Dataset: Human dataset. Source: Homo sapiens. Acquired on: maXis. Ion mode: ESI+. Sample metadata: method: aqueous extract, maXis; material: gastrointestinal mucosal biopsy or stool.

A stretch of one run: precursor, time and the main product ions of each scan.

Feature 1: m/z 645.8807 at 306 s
{"peak_list": [[129.1024,1000],[644.0015,853],[120.0809,719],[177.1065,714],[213.0868,701],[133.0839,604],[166.0838,576],[498.2215,576],[185.1096,548],[155.0808,502],[433.1851,498],[221.1364,475],[263.1357,475],[288.1325,475],[627.2725,419],[641.3146,415],[59.8908,410],[201.1246,401]]}

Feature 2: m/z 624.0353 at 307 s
{"peak_list": [[622.0320,1000],[540.0070,118],[477.9907,45],[558.0177,41],[393.9713,27],[475.9948,27],[455.9876,24]]}

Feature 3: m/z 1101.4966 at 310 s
{"peak_list": [[342.1278,1000],[987.4563,454],[243.1302,365],[786.3226,314],[212.1020,307],[530.3274,259],[197.1307,245],[812.3731,233],[987.9641,221],[941.4267,207],[359.1698,204],[129.1055,202],[1051.9628,199],[314.1720,190],[742.3469,190],[258.1035,188],[256.1328,187],[858.4194,185]]}

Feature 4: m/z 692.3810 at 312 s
{"peak_list": [[357.1736,1000],[129.1023,754],[258.1066,597],[240.0978,477],[692.3873,475],[110.0708,467],[539.9990,414],[359.1576,396],[183.0717,383],[242.1840,363],[602.0196,358],[227.0999,315],[428.2130,307],[266.1674,305],[183.1485,297],[195.1125,297],[159.0955,284],[201.1227,282]]}

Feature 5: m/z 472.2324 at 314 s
{"peak_list": [[251.1206,1000],[120.0800,759],[206.0981,460],[279.1157,299],[171.1124,293],[201.1233,287],[185.0906,268],[104.0523,248],[199.1091,203],[330.1810,190],[233.1641,164],[282.1420,147],[153.1011,139],[261.1579,135],[203.1053,125],[318.1642,123],[133.0862,118],[181.0975,118]]}

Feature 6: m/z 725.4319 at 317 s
{"peak_list": [[129.1034,1000],[136.0759,463],[110.0729,222],[187.1487,201],[185.0954,200],[199.1065,191],[177.1122,188],[173.1339,185],[226.1225,185],[120.0824,179],[159.0954,176],[240.1421,176],[133.0871,174],[226.0813,167],[224.1141,155],[119.0487,152],[283.1381,148],[242.1519,147]]}

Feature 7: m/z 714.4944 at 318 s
{"peak_list": [[129.1059,1000],[260.1131,630],[187.1489,371],[136.0799,332],[215.1439,259],[120.0836,256],[186.1285,220],[300.1265,216],[149.0786,215],[110.0751,213],[201.1292,177],[661.4222,166],[373.1984,165],[197.1322,162],[102.0584,160],[104.0557,149],[304.1227,133],[157.1008,123]]}

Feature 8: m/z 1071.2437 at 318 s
{"peak_list": [[260.1129,1000],[373.1997,456],[129.1053,388],[229.1597,347],[104.0572,317],[215.1458,303],[187.1504,253],[401.1790,155],[120.0838,150],[149.0774,148],[229.1262,148],[201.1297,148],[261.1172,144],[344.1908,135],[243.1390,129],[619.3494,110],[197.1308,107],[186.1299,105]]}

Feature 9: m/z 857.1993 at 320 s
{"peak_list": [[260.1152,1000],[129.1066,786],[187.1494,700],[373.2033,406],[215.1458,374],[149.0795,304],[104.0563,283],[401.1789,246],[661.4304,231],[136.0801,212],[240.1420,211],[120.0847,207],[186.1296,200],[300.1292,190],[790.0069,186],[261.1183,177],[725.9567,176],[244.0996,170]]}

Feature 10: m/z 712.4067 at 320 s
{"peak_list": [[129.1067,1000],[260.1142,540],[187.1502,503],[136.0809,373],[120.0844,297],[240.1044,240],[186.1294,236],[215.1467,228],[102.0580,221],[373.2030,208],[240.1416,205],[104.0570,204],[149.0794,188],[197.1340,184],[258.1172,180],[357.1859,172],[110.0749,168],[201.1311,166]]}

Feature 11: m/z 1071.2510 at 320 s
{"peak_list": [[260.1154,1000],[373.2023,302],[129.1068,271],[215.1450,266],[104.0561,212],[383.1664,205],[149.0793,193],[243.0851,171],[187.1504,166],[520.2733,150],[201.1315,138],[282.1156,136],[1017.6082,130],[300.1272,127],[344.1918,126],[674.9088,120],[374.2048,115],[790.5140,114]]}

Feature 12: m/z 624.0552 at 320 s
{"peak_list": [[622.0519,1000],[540.0244,119],[478.0047,46],[558.0344,39],[476.0100,32],[393.9835,30],[456.0021,22],[624.0556,21],[413.9897,21]]}

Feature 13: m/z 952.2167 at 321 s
{"peak_list": [[260.1150,1000],[373.2005,493],[129.1069,404],[187.1504,365],[215.1468,301],[300.1282,220],[149.0800,214],[243.1408,213],[201.1323,203],[261.1683,196],[790.0011,195],[725.9531,191],[229.1237,183],[520.2761,181],[344.1938,176],[383.1700,170],[854.5380,153],[661.4266,145]]}

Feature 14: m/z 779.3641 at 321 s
{"peak_list": [[129.1072,1000],[260.1150,653],[149.0793,342],[136.0797,321],[187.1500,315],[215.1455,246],[186.1296,212],[201.1313,197],[726.4564,193],[373.2025,173],[104.0572,171],[304.1237,148],[240.1445,148],[300.1287,137],[101.0757,135],[725.9515,133],[110.0753,125],[185.0996,124]]}

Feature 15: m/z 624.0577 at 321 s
{"peak_list": [[622.0531,1000],[540.0262,126],[478.0066,47],[558.0361,38],[476.0113,31],[393.9854,30],[456.0027,25],[624.0569,24]]}

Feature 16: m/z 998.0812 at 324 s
{"peak_list": [[329.1551,1000],[129.1075,948],[240.1050,712],[136.0788,403],[899.0469,375],[343.2046,363],[998.0906,351],[458.1968,337],[110.0748,333],[259.1140,331],[272.1643,323],[120.0859,317],[258.1126,310],[233.1702,308],[159.0979,288],[186.1256,288],[243.1479,286],[357.1889,284]]}

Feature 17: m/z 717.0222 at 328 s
{"peak_list": [[129.1027,1000],[120.0820,583],[110.0722,442],[215.1366,295],[260.1051,275],[240.1326,263],[160.0775,261],[205.0990,248],[149.0752,240],[300.1111,232],[136.0751,224],[171.0777,214],[233.1604,214],[199.0706,210],[185.0896,206],[245.0777,189],[243.1369,188],[259.0993,188]]}

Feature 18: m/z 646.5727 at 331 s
{"peak_list": [[136.0752,1000],[120.0808,583],[446.2603,573],[248.1587,553],[110.0709,522],[266.1236,472],[436.2280,318],[337.1955,298],[622.2919,289],[209.1023,269],[147.1122,265],[181.1033,261],[129.1015,239],[201.0867,222],[349.2047,219],[365.1918,201],[282.1413,198],[230.1488,182]]}

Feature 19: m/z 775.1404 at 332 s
{"peak_list": [[159.0911,1000],[129.1011,561],[136.0748,319],[120.0797,268],[169.1342,183],[132.0786,181],[226.1543,175],[201.1224,168],[155.0801,144],[312.1541,140],[187.0856,139],[143.0805,136],[170.0592,136],[187.1089,128],[130.0641,123],[186.1248,118],[230.1132,118],[183.1455,116]]}

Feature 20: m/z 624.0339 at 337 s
{"peak_list": [[622.0289,1000],[540.0049,110],[477.9878,45],[558.0139,45],[393.9692,29],[455.9859,26],[475.9922,25],[624.0321,21]]}

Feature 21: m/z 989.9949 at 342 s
{"peak_list": [[357.1661,1000],[989.9955,915],[240.0900,912],[428.2020,912],[258.1023,908],[129.0978,732],[246.1726,321],[429.2065,289],[120.0764,264],[329.1745,250],[358.1707,241],[377.2132,241],[315.1580,236],[527.2696,225],[159.0852,180],[169.0951,165],[183.0728,151],[614.2897,143]]}

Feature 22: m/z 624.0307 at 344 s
{"peak_list": [[622.0286,1000],[540.0044,112],[558.0145,53],[477.9878,49],[393.9688,30],[475.9928,27],[624.0326,27],[455.9857,23],[413.9758,21],[415.9698,20]]}

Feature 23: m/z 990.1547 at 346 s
{"peak_list": [[318.1637,1000],[120.0812,627],[199.1052,458],[159.0877,393],[171.1113,362],[213.0936,332],[136.0756,317],[300.1596,312],[622.0455,289],[330.1366,286],[227.0951,284],[226.1548,273],[221.1179,262],[228.1012,252],[244.1291,250],[584.2966,243],[329.1669,241],[481.1873,232]]}

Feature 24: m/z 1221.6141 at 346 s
{"peak_list": [[245.1119,1000],[230.1101,239],[138.0538,189],[341.1684,181],[272.1654,177],[120.0826,172],[274.1028,169],[242.1535,162],[1205.7335,160],[129.1012,159],[1017.5364,159],[593.3292,157],[272.1219,155],[396.2012,154],[640.3438,154],[358.1657,150],[622.0158,150],[173.1288,148]]}

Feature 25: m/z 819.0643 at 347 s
{"peak_list": [[318.1650,1000],[199.1069,455],[120.0805,336],[171.1123,301],[337.1969,271],[110.0718,251],[319.1673,224],[365.1924,208],[221.1117,194],[300.1538,193],[282.1433,187],[436.2294,167],[408.2326,114],[465.2357,108],[266.1245,98],[203.1020,95],[209.1023,92],[622.2894,92]]}

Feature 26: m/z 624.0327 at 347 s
{"peak_list": [[622.0289,1000],[540.0051,112],[477.9882,48],[558.0148,39],[393.9691,26],[475.9921,26],[455.9852,23]]}

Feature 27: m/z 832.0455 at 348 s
{"peak_list": [[129.1019,1000],[120.0795,852],[110.0708,721],[136.0755,469],[201.1234,464],[155.0829,358],[229.1223,355],[223.1057,343],[247.1093,313],[327.1330,309],[130.0449,291],[159.0900,291],[385.1731,291],[130.0630,286],[171.1146,286],[217.0816,284],[226.1194,284],[270.1017,284]]}

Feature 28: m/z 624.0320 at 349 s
{"peak_list": [[622.0288,1000],[540.0048,135],[477.9883,56],[558.0140,33],[624.0317,26],[475.9911,26],[393.9698,24],[455.9855,22],[413.9743,20]]}

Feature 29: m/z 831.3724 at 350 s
{"peak_list": [[120.0809,1000],[129.1017,527],[136.0736,430],[159.0927,423],[213.0907,418],[622.0290,373],[197.1262,336],[147.0777,328],[300.1310,303],[431.1730,303],[181.0922,293],[203.1035,291],[129.0662,289],[283.1388,289],[381.1770,284],[187.1012,281],[209.0871,281],[226.1172,281]]}

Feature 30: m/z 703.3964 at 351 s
{"peak_list": [[173.1271,1000],[201.1226,828],[272.1597,426],[132.1029,311],[214.1203,305],[129.1008,281],[110.0695,270],[130.0517,268],[136.0753,264],[200.1369,258],[245.1869,246],[233.1640,230],[289.1187,229],[644.0038,225],[157.0576,211],[226.1581,199],[246.1886,199],[414.2343,195]]}
